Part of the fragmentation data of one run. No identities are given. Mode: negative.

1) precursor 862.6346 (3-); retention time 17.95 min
| m/z | rel. int. |
|---|---|
| 301.648 | 943 |
| 435.023 | 880 |
| 702.415 | 999 |

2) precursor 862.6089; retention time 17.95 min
| m/z | rel. int. |
|---|---|
| 167.871 | 391 |
| 213.013 | 999 |
| 475.369 | 386 |

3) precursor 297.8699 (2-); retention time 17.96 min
| m/z | rel. int. |
|---|---|
| 53.999 | 10 |
| 55.932 | 12 |
| 58.934 | 12 |
| 60.944 | 24 |
| 68.995 | 18 |
| 99.925 | 13 |
| 112.985 | 45 |
| 116.509 | 11 |
| 125.873 | 50 |
| 165.799 | 14 |
| 184.875 | 14 |
| 193.008 | 10 |
| 201.834 | 28 |
| 202.888 | 12 |
| 203.874 | 13 |
| 210.891 | 18 |
| 219.845 | 420 |
| 220.854 | 20 |
| 224.908 | 15 |
| 228.903 | 31 |
| 229.763 | 13 |
| 242.920 | 26 |
| 246.869 | 187 |
| 259.897 | 13 |
| 260.885 | 249 |
| 261.893 | 999 |
| 279.858 | 24 |
| 297.870 | 18 |
| 301.711 | 26 |

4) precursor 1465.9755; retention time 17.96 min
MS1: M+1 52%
| m/z | rel. int. |
|---|---|
| 142.822 | 310 |
| 170.986 | 320 |
| 174.104 | 309 |
| 367.356 | 341 |
| 443.891 | 375 |
| 482.547 | 310 |
| 709.146 | 999 |

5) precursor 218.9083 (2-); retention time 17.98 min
| m/z | rel. int. |
|---|---|
| 60.757 | 121 |
| 61.987 | 175 |
| 127.869 | 197 |
| 128.870 | 201 |
| 129.867 | 462 |
| 142.898 | 258 |
| 143.899 | 191 |
| 157.885 | 248 |
| 158.894 | 424 |
| 159.893 | 161 |
| 160.842 | 999 |
| 161.856 | 176 |
| 170.988 | 221 |
| 172.883 | 115 |
| 174.990 | 747 |
| 175.037 | 160 |
| 178.992 | 292 |
| 184.876 | 161 |
| 186.888 | 186 |
| 190.993 | 165 |
| 198.982 | 330 |
| 199.000 | 326 |
| 201.835 | 531 |
| 201.880 | 128 |
| 202.886 | 155 |
| 215.950 | 812 |

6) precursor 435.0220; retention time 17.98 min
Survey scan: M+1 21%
| m/z | rel. int. |
|---|---|
| 116.871 | 6 |
| 237.879 | 5 |
| 320.797 | 5 |
| 327.005 | 21 |
| 347.013 | 26 |
| 395.006 | 10 |
| 415.014 | 20 |
| 435.023 | 999 |

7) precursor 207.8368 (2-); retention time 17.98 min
| m/z | rel. int. |
|---|---|
| 125.872 | 535 |
| 127.869 | 999 |
| 157.863 | 125 |
| 159.860 | 234 |
| 161.885 | 32 |
| 162.839 | 423 |
| 163.846 | 376 |
| 163.986 | 12 |
| 176.858 | 41 |
| 207.838 | 47 |
| 219.307 | 20 |

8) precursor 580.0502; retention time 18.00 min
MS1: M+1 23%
| m/z | rel. int. |
|---|---|
| 79.891 | 6 |
| 218.138 | 35 |
| 367.035 | 92 |
| 471.494 | 7 |
| 491.043 | 12 |
| 511.044 | 7 |
| 559.038 | 18 |
| 560.042 | 21 |
| 580.050 | 999 |

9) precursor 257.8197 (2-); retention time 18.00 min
| m/z | rel. int. |
|---|---|
| 203.832 | 19 |
| 219.103 | 14 |
| 219.845 | 480 |
| 221.842 | 999 |
| 257.820 | 30 |

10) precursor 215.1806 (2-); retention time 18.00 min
| m/z | rel. int. |
|---|---|
| 61.987 | 20 |
| 78.918 | 10 |
| 122.893 | 35 |
| 125.872 | 999 |
| 126.880 | 76 |
| 127.870 | 11 |
| 128.995 | 15 |
| 157.863 | 279 |
| 159.042 | 19 |
| 166.992 | 32 |
| 170.870 | 42 |
| 182.859 | 173 |
| 186.898 | 25 |
| 194.987 | 59 |
| 195.006 | 18 |
| 197.119 | 16 |
| 219.104 | 27 |

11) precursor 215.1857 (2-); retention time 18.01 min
| m/z | rel. int. |
|---|---|
| 60.934 | 12 |
| 60.937 | 15 |
| 61.987 | 14 |
| 66.462 | 10 |
| 67.524 | 10 |
| 78.396 | 10 |
| 99.925 | 12 |
| 116.995 | 12 |
| 122.893 | 49 |
| 125.872 | 999 |
| 126.880 | 69 |
| 127.869 | 16 |
| 128.995 | 19 |
| 153.128 | 12 |
| 157.862 | 276 |
| 159.042 | 27 |
| 166.992 | 39 |
| 168.885 | 11 |
| 170.871 | 54 |
| 182.860 | 227 |
| 186.897 | 25 |
| 194.987 | 72 |
| 195.005 | 16 |
| 197.119 | 20 |
| 202.581 | 12 |
| 219.106 | 25 |

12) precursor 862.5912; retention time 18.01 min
| m/z | rel. int. |
|---|---|
| 60.904 | 356 |
| 60.933 | 662 |
| 60.936 | 550 |
| 213.015 | 999 |
| 275.092 | 343 |
| 307.145 | 354 |
| 367.027 | 371 |
| 701.653 | 428 |

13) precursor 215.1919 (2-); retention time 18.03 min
| m/z | rel. int. |
|---|---|
| 60.582 | 12 |
| 61.988 | 19 |
| 78.918 | 13 |
| 80.915 | 12 |
| 99.679 | 11 |
| 116.995 | 13 |
| 120.921 | 11 |
| 122.893 | 27 |
| 125.872 | 999 |
| 126.880 | 77 |
| 128.995 | 24 |
| 153.129 | 14 |
| 157.863 | 291 |
| 159.043 | 33 |
| 166.993 | 53 |
| 167.007 | 10 |
| 170.871 | 36 |
| 171.102 | 13 |
| 182.859 | 352 |
| 194.988 | 78 |
| 195.006 | 19 |
| 197.118 | 14 |
| 201.866 | 17 |
| 219.122 | 33 |

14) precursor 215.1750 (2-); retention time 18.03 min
| m/z | rel. int. |
|---|---|
| 60.592 | 16 |
| 61.987 | 25 |
| 66.180 | 11 |
| 81.743 | 10 |
| 84.259 | 11 |
| 122.893 | 37 |
| 125.872 | 999 |
| 126.880 | 73 |
| 128.995 | 17 |
| 151.305 | 12 |
| 153.129 | 18 |
| 157.863 | 252 |
| 159.042 | 30 |
| 166.992 | 40 |
| 170.871 | 46 |
| 182.860 | 251 |
| 194.988 | 82 |
| 195.006 | 24 |
| 197.118 | 18 |
| 201.866 | 19 |
| 218.759 | 39 |

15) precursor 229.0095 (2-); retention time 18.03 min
| m/z | rel. int. |
|---|---|
| 51.818 | 8 |
| 53.188 | 8 |
| 60.647 | 16 |
| 61.137 | 7 |
| 80.916 | 321 |
| 92.995 | 26 |
| 97.930 | 10 |
| 99.925 | 59 |
| 100.925 | 62 |
| 105.522 | 8 |
| 125.872 | 126 |
| 126.879 | 12 |
| 141.885 | 8 |
| 142.992 | 13 |
| 157.863 | 24 |
| 159.042 | 8 |
| 161.002 | 11 |
| 180.990 | 9 |
| 181.007 | 10 |
| 181.898 | 52 |
| 182.828 | 15 |
| 182.955 | 13 |
| 185.058 | 11 |
| 186.873 | 21 |
| 188.997 | 24 |
| 202.887 | 18 |
| 204.884 | 52 |
| 209.003 | 28 |
| 211.134 | 13 |
| 217.412 | 53 |
| 224.249 | 8 |
| 229.010 | 999 |
| 246.932 | 12 |

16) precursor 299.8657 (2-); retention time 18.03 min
| m/z | rel. int. |
|---|---|
| 51.942 | 23 |
| 60.711 | 48 |
| 68.995 | 185 |
| 85.191 | 20 |
| 85.625 | 20 |
| 94.382 | 23 |
| 99.925 | 36 |
| 102.929 | 21 |
| 112.985 | 599 |
| 118.924 | 26 |
| 127.869 | 29 |
| 187.940 | 37 |
| 203.830 | 32 |
| 210.891 | 33 |
| 216.409 | 192 |
| 219.845 | 244 |
| 221.842 | 449 |
| 242.917 | 30 |
| 243.929 | 43 |
| 246.870 | 89 |
| 248.867 | 202 |
| 255.927 | 25 |
| 260.885 | 169 |
| 261.893 | 494 |
| 262.882 | 310 |
| 263.890 | 999 |
| 299.867 | 48 |
| 301.662 | 39 |

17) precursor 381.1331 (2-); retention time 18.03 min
| m/z | rel. int. |
|---|---|
| 57.677 | 23 |
| 60.711 | 53 |
| 74.683 | 21 |
| 96.959 | 35 |
| 104.145 | 20 |
| 125.872 | 27 |
| 132.027 | 27 |
| 154.053 | 101 |
| 164.836 | 23 |
| 208.075 | 108 |
| 216.399 | 181 |
| 240.065 | 105 |
| 320.995 | 33 |
| 340.986 | 82 |
| 360.998 | 39 |
| 381.134 | 999 |

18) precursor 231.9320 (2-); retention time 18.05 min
| m/z | rel. int. |
|---|---|
| 60.614 | 29 |
| 84.938 | 241 |
| 85.946 | 88 |
| 99.925 | 958 |
| 100.933 | 351 |
| 101.941 | 40 |
| 113.941 | 94 |
| 114.949 | 35 |
| 115.920 | 604 |
| 116.928 | 494 |
| 127.869 | 378 |
| 128.878 | 53 |
| 128.928 | 60 |
| 129.936 | 284 |
| 137.898 | 30 |
| 141.936 | 75 |
| 142.943 | 265 |
| 143.951 | 487 |
| 144.923 | 213 |
| 147.946 | 109 |
| 157.931 | 103 |
| 158.939 | 37 |
| 159.042 | 36 |
| 159.860 | 136 |
| 160.046 | 50 |
| 173.926 | 25 |
| 175.941 | 999 |
| 176.942 | 27 |
| 181.881 | 22 |
| 181.897 | 116 |
| 186.872 | 24 |
| 186.934 | 495 |
| 187.942 | 564 |
| 204.884 | 38 |
| 218.167 | 123 |
| 218.924 | 124 |

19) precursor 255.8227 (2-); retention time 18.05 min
| m/z | rel. int. |
|---|---|
| 112.985 | 26 |
| 201.835 | 16 |
| 217.850 | 19 |
| 219.845 | 999 |
| 255.822 | 17 |

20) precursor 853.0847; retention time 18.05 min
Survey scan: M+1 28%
| m/z | rel. int. |
|---|---|
| 60.937 | 421 |
| 166.981 | 180 |
| 213.013 | 214 |
| 293.890 | 185 |
| 301.711 | 220 |
| 544.828 | 207 |
| 702.030 | 213 |
| 702.143 | 201 |
| 853.089 | 999 |

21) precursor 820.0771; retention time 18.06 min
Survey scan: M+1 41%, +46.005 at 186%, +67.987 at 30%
| m/z | rel. int. |
|---|---|
| 60.937 | 463 |
| 194.116 | 193 |
| 201.964 | 173 |
| 247.027 | 204 |
| 301.703 | 552 |
| 319.786 | 176 |
| 436.029 | 183 |
| 555.733 | 177 |
| 702.016 | 231 |
| 820.075 | 999 |

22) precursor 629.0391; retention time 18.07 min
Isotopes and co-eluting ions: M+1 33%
| m/z | rel. int. |
|---|---|
| 60.804 | 27 |
| 74.669 | 15 |
| 145.670 | 17 |
| 215.583 | 17 |
| 215.604 | 175 |
| 419.182 | 15 |
| 609.039 | 22 |
| 629.040 | 999 |

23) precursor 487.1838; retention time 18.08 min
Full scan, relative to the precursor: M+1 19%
| m/z | rel. int. |
|---|---|
| 73.040 | 625 |
| 83.988 | 30 |
| 85.040 | 75 |
| 110.869 | 28 |
| 173.059 | 82 |
| 219.114 | 138 |
| 259.107 | 999 |
| 266.201 | 28 |
| 305.973 | 32 |
| 331.120 | 33 |
| 487.183 | 615 |

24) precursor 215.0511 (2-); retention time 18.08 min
| m/z | rel. int. |
|---|---|
| 56.905 | 13 |
| 57.490 | 11 |
| 58.449 | 11 |
| 60.584 | 12 |
| 61.988 | 13 |
| 63.320 | 12 |
| 78.918 | 18 |
| 122.893 | 53 |
| 125.872 | 999 |
| 126.880 | 56 |
| 128.995 | 28 |
| 144.989 | 13 |
| 153.128 | 17 |
| 157.863 | 290 |
| 159.042 | 33 |
| 166.993 | 60 |
| 167.008 | 12 |
| 170.871 | 56 |
| 171.103 | 16 |
| 182.860 | 315 |
| 186.898 | 38 |
| 194.988 | 114 |
| 195.006 | 27 |
| 197.118 | 26 |
| 211.690 | 13 |
| 219.114 | 50 |

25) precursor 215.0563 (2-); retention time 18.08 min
| m/z | rel. int. |
|---|---|
| 61.987 | 24 |
| 62.275 | 16 |
| 78.918 | 17 |
| 122.894 | 59 |
| 123.559 | 14 |
| 125.872 | 999 |
| 126.774 | 15 |
| 126.880 | 73 |
| 128.996 | 31 |
| 139.368 | 16 |
| 148.365 | 17 |
| 153.128 | 24 |
| 157.863 | 269 |
| 159.042 | 33 |
| 166.992 | 54 |
| 170.870 | 43 |
| 181.048 | 17 |
| 182.860 | 326 |
| 186.897 | 34 |
| 194.987 | 112 |
| 195.005 | 27 |
| 197.118 | 27 |
| 219.111 | 72 |

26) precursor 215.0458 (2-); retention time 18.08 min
| m/z | rel. int. |
|---|---|
| 54.467 | 16 |
| 60.582 | 20 |
| 61.987 | 20 |
| 78.918 | 17 |
| 80.923 | 12 |
| 81.094 | 13 |
| 116.995 | 17 |
| 122.893 | 60 |
| 125.872 | 999 |
| 126.880 | 87 |
| 128.995 | 14 |
| 141.911 | 13 |
| 153.128 | 17 |
| 157.863 | 271 |
| 159.042 | 18 |
| 166.993 | 74 |
| 170.870 | 63 |
| 182.859 | 327 |
| 186.898 | 38 |
| 194.988 | 117 |
| 195.007 | 26 |
| 197.119 | 17 |
| 219.106 | 57 |

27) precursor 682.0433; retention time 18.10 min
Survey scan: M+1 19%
| m/z | rel. int. |
|---|---|
| 60.936 | 41 |
| 60.939 | 78 |
| 92.995 | 47 |
| 116.151 | 32 |
| 143.011 | 202 |
| 210.109 | 36 |
| 213.015 | 405 |
| 229.010 | 55 |
| 239.011 | 47 |
| 264.253 | 38 |
| 403.039 | 36 |
| 453.034 | 999 |
| 551.312 | 32 |
| 650.057 | 113 |
| 682.043 | 505 |

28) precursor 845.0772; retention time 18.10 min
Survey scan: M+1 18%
| m/z | rel. int. |
|---|---|
| 60.936 | 671 |
| 95.054 | 267 |
| 656.928 | 271 |
| 702.701 | 387 |
| 845.076 | 999 |

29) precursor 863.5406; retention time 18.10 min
| m/z | rel. int. |
|---|---|
| 213.014 | 496 |
| 219.009 | 999 |
| 256.758 | 234 |

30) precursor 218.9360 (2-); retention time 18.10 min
| m/z | rel. int. |
|---|---|
| 60.938 | 175 |
| 61.987 | 282 |
| 127.869 | 243 |
| 128.870 | 243 |
| 129.867 | 553 |
| 132.990 | 150 |
| 142.898 | 304 |
| 157.885 | 151 |
| 158.892 | 406 |
| 159.893 | 230 |
| 160.842 | 994 |
| 161.857 | 146 |
| 170.987 | 257 |
| 172.883 | 262 |
| 174.989 | 999 |
| 175.037 | 180 |
| 178.992 | 274 |
| 184.877 | 275 |
| 186.888 | 143 |
| 190.993 | 156 |
| 198.982 | 383 |
| 199.000 | 318 |
| 200.890 | 148 |
| 201.835 | 883 |
| 201.880 | 169 |
| 202.887 | 253 |

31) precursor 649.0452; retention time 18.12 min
| m/z | rel. int. |
|---|---|
| 60.939 | 21 |
| 88.898 | 10 |
| 213.015 | 27 |
| 301.710 | 26 |
| 327.005 | 13 |
| 347.012 | 19 |
| 387.023 | 22 |
| 435.023 | 193 |
| 435.085 | 19 |
| 580.043 | 23 |
| 629.038 | 41 |
| 649.046 | 999 |

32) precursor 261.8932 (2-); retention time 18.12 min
| m/z | rel. int. |
|---|---|
| 51.822 | 20 |
| 60.942 | 41 |
| 60.945 | 31 |
| 68.427 | 23 |
| 75.252 | 18 |
| 88.017 | 21 |
| 99.925 | 54 |
| 125.871 | 23 |
| 129.913 | 18 |
| 150.409 | 19 |
| 153.868 | 63 |
| 160.842 | 379 |
| 172.955 | 19 |
| 176.839 | 19 |
| 184.878 | 43 |
| 201.836 | 26 |
| 202.887 | 76 |
| 206.187 | 20 |
| 210.892 | 118 |
| 219.845 | 999 |
| 220.853 | 76 |
| 223.839 | 492 |
| 224.908 | 86 |
| 225.799 | 51 |
| 225.835 | 57 |
| 228.903 | 225 |
| 242.918 | 206 |
| 243.811 | 49 |
| 246.869 | 377 |
| 261.893 | 479 |
| 279.857 | 73 |
| 281.687 | 21 |

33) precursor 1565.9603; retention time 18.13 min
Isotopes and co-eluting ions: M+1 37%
| m/z | rel. int. |
|---|---|
| 129.035 | 586 |
| 168.052 | 712 |
| 239.376 | 603 |
| 262.287 | 599 |
| 332.757 | 581 |
| 503.899 | 651 |
| 694.090 | 613 |
| 701.847 | 999 |
| 734.150 | 603 |
| 1107.784 | 592 |

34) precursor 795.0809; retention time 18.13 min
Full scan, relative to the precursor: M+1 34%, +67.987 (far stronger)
| m/z | rel. int. |
|---|---|
| 60.934 | 683 |
| 149.901 | 297 |
| 151.883 | 259 |
| 213.014 | 298 |
| 453.998 | 316 |
| 701.761 | 507 |
| 795.076 | 999 |

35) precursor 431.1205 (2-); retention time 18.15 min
| m/z | rel. int. |
|---|---|
| 57.008 | 35 |
| 58.675 | 25 |
| 60.754 | 32 |
| 118.930 | 21 |
| 118.942 | 22 |
| 126.293 | 25 |
| 143.049 | 24 |
| 146.211 | 24 |
| 171.057 | 39 |
| 173.058 | 366 |
| 199.038 | 620 |
| 211.068 | 41 |
| 214.050 | 30 |
| 215.925 | 31 |
| 215.955 | 141 |
| 215.990 | 46 |
| 231.010 | 60 |
| 231.075 | 999 |
| 301.659 | 53 |
| 308.891 | 26 |
| 370.994 | 27 |
| 390.997 | 55 |
| 409.051 | 25 |
| 411.003 | 113 |
| 412.012 | 27 |
| 431.115 | 182 |

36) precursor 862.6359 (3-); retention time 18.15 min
| m/z | rel. int. |
|---|---|
| 240.244 | 553 |
| 701.828 | 999 |

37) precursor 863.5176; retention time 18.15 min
| m/z | rel. int. |
|---|---|
| 65.051 | 302 |
| 162.135 | 323 |
| 213.015 | 838 |
| 219.076 | 780 |
| 219.103 | 999 |
| 340.956 | 304 |
| 389.030 | 308 |
| 780.764 | 404 |

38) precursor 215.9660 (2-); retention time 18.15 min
| m/z | rel. int. |
|---|---|
| 60.942 | 23 |
| 61.987 | 29 |
| 125.872 | 999 |
| 126.872 | 10 |
| 126.880 | 70 |
| 127.869 | 13 |
| 140.899 | 13 |
| 156.894 | 23 |
| 157.862 | 300 |
| 170.870 | 44 |
| 170.886 | 16 |
| 172.992 | 26 |
| 184.858 | 12 |
| 201.866 | 11 |

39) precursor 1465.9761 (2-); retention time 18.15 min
| m/z | rel. int. |
|---|---|
| 123.699 | 311 |
| 151.854 | 253 |
| 200.830 | 278 |
| 301.653 | 999 |
| 558.623 | 287 |
| 709.128 | 884 |
| 803.436 | 300 |

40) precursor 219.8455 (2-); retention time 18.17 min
| m/z | rel. int. |
|---|---|
| 129.867 | 18 |
| 143.898 | 6 |
| 158.885 | 6 |
| 159.894 | 12 |
| 160.842 | 37 |
| 184.876 | 10 |
| 187.888 | 5 |
| 201.835 | 15 |
| 201.882 | 10 |
| 202.887 | 19 |
| 219.845 | 999 |

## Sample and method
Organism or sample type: Danio rerio
Acquired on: Thermo Q Exactive HF-X Orbitrap
Material: muscle
Genotype: wild type
Time: 4 weeks
Method: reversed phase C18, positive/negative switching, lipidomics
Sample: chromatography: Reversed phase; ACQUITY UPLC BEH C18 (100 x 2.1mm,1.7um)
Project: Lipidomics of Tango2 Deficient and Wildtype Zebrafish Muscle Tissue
